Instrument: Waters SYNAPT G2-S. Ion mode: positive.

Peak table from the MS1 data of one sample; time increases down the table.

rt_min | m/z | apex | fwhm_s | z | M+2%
5.45 | 418.578 | 6.6e2 | 3 | 2 | -
5.61 | 280.100 | 6.8e2 | 2 | - | -
5.63 | 256.964 | 7.4e2 | 3 | - | -
5.65 | 98.976 | 3.9e3 | 336 | - | -
5.65 | 428.036 | 7.8e2 | 10 | - | -
5.67 | 469.611 | 9.1e2 | 5 | 1 | -
5.92 | 280.097 | 8.2e2 | 3 | - | -
6.04 | 428.037 | 7.0e2 | 1 | - | -
6.05 | 256.965 | 6.9e2 | 4 | - | -
6.46 | 280.097 | 6.8e2 | 7 | - | -
6.58 | 194.117 | 8.0e2 | 1 | - | -
6.61 | 275.049 | 8.8e2 | 8 | - | -
6.61 | 454.606 | 7.5e2 | 3 | - | -
6.76 | 194.118 | 6.7e2 | 2 | - | -
6.91 | 280.097 | 7.8e2 | 9 | - | -
6.96 | 476.307 | 7.5e2 | 5 | - | -
7.00 | 194.118 | 7.5e2 | 3 | - | -
7.09 | 520.333 | 7.4e2 | 6 | - | -
7.12 | 923.218 | 7.0e2 | 1 | - | -
7.12 | 280.097 | 8.4e2 | 8 | - | -
7.18 | 124.025 | 6.8e2 | 4 | - | -
7.19 | 488.620 | 8.6e2 | 4 | - | -
7.20 | 476.306 | 6.4e2 | 2 | - | -
7.21 | 564.358 | 8.8e2 | 4 | - | -
7.22 | 923.225 | 1.8e3 | 6 | 1 | 14
7.22 | 480.588 | 9.3e2 | 4 | - | -
7.22 | 978.249 | 8.5e2 | 3 | - | -
7.23 | 428.037 | 2.2e3 | 10 | - | -
7.23 | 124.025 | 6.4e2 | 4 | - | -
7.24 | 768.121 | 1.4e3 | 7 | - | -
7.24 | 489.630 | 7.9e2 | 2 | 2 | -
7.24 | 415.225 | 6.7e2 | 7 | - | -
7.24 | 461.614 | 3.9e3 | 11 | 1 | -
7.25 | 922.222 | 4.3e3 | 9 | - | -
7.25 | 462.116 | 1.9e3 | 8 | - | -
7.25 | 384.565 | 1.3e3 | 8 | 2 | -
7.26 | 508.003 | 8.5e2 | 8 | - | -
7.33 | 608.385 | 6.8e2 | 5 | 1 | -
7.37 | 462.119 | 8.1e2 | 2 | - | -
7.41 | 768.122 | 8.8e2 | 4 | - | -
